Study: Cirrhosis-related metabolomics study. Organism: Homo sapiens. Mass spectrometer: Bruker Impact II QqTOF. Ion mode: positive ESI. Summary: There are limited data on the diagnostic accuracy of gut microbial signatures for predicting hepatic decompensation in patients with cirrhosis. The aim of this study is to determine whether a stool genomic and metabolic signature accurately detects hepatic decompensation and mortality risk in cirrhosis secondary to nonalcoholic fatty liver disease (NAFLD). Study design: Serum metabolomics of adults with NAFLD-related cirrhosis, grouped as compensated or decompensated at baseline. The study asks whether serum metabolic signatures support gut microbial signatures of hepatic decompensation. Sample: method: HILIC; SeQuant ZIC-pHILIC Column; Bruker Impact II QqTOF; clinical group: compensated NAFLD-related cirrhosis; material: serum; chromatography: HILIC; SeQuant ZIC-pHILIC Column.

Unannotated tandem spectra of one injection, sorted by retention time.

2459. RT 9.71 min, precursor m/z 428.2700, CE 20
Ion m/z: 313.274, 393.240, 155.010, 314.275
Intensity: 100, 78, 53, 28

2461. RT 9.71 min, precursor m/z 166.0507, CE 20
Ion m/z: 74.024, 120.082, 102.055
Intensity: 100, 39, 22

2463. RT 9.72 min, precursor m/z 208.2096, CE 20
Ion m/z: 104.108, 105.111
Intensity: 100, 6

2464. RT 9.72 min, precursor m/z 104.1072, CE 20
Ion m/z: 104.107
Intensity: 100

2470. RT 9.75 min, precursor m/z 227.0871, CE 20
Ion m/z: 127.033, 227.090
Intensity: 100, 96

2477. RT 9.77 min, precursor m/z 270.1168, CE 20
Ion m/z: 90.055
Intensity: 100

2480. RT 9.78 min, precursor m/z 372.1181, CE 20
Ion m/z: 192.056, 166.053, 282.089
Intensity: 100, 68, 46

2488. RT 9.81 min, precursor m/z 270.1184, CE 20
Ion m/z: 90.055, 91.058
Intensity: 100, 3

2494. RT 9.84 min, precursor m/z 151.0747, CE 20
Ion m/z: 90.054
Intensity: 100

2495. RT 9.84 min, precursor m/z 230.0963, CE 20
Ion m/z: 127.033
Intensity: 100

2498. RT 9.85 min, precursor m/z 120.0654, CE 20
Ion m/z: 72.081
Intensity: 100

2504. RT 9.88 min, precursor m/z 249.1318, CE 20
Ion m/z: 177.091, 195.102, 131.085, 149.098
Intensity: 100, 89, 56, 54

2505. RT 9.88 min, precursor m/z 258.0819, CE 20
Ion m/z: 90.054, 104.108
Intensity: 100, 46

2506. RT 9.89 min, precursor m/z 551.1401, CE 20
Ion m/z: 263.063, 323.081
Intensity: 100, 98

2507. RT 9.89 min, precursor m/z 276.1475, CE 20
Ion m/z: 274.238
Intensity: 100

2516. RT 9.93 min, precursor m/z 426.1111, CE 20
Ion m/z: 90.055, 393.239, 313.273
Intensity: 100, 15, 13

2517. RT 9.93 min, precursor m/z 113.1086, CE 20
Ion m/z: 70.065, 113.108
Intensity: 100, 60

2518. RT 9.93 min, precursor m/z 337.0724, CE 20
Ion m/z: 169.035, 170.037
Intensity: 100, 5

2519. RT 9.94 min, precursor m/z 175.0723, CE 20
Ion m/z: 118.086
Intensity: 100

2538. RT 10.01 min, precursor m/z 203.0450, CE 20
Ion m/z: 85.028, 101.009, 119.019
Intensity: 100, 46, 41

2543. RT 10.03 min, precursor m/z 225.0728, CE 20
Ion m/z: 225.075
Intensity: 100

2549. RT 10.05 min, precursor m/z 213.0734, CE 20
Ion m/z: 197.094, 90.092, 123.011
Intensity: 100, 84, 80

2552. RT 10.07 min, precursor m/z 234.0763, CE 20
Ion m/z: 144.993
Intensity: 100

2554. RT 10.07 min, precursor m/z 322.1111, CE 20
Ion m/z: 142.047, 203.052, 120.066
Intensity: 100, 72, 8

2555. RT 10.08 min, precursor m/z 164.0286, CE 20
Ion m/z: 162.113, 103.040, 85.028
Intensity: 100, 52, 40

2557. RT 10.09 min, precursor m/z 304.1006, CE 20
Ion m/z: 143.032
Intensity: 100

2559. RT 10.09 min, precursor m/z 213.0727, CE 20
Ion m/z: 213.075, 197.095
Intensity: 100, 100

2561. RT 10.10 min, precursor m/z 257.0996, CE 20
Ion m/z: 257.100, 127.049
Intensity: 100, 85

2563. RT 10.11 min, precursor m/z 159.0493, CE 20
Ion m/z: 103.039
Intensity: 100

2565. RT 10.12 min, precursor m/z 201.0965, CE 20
Ion m/z: 101.008, 119.019, 85.029
Intensity: 100, 83, 70
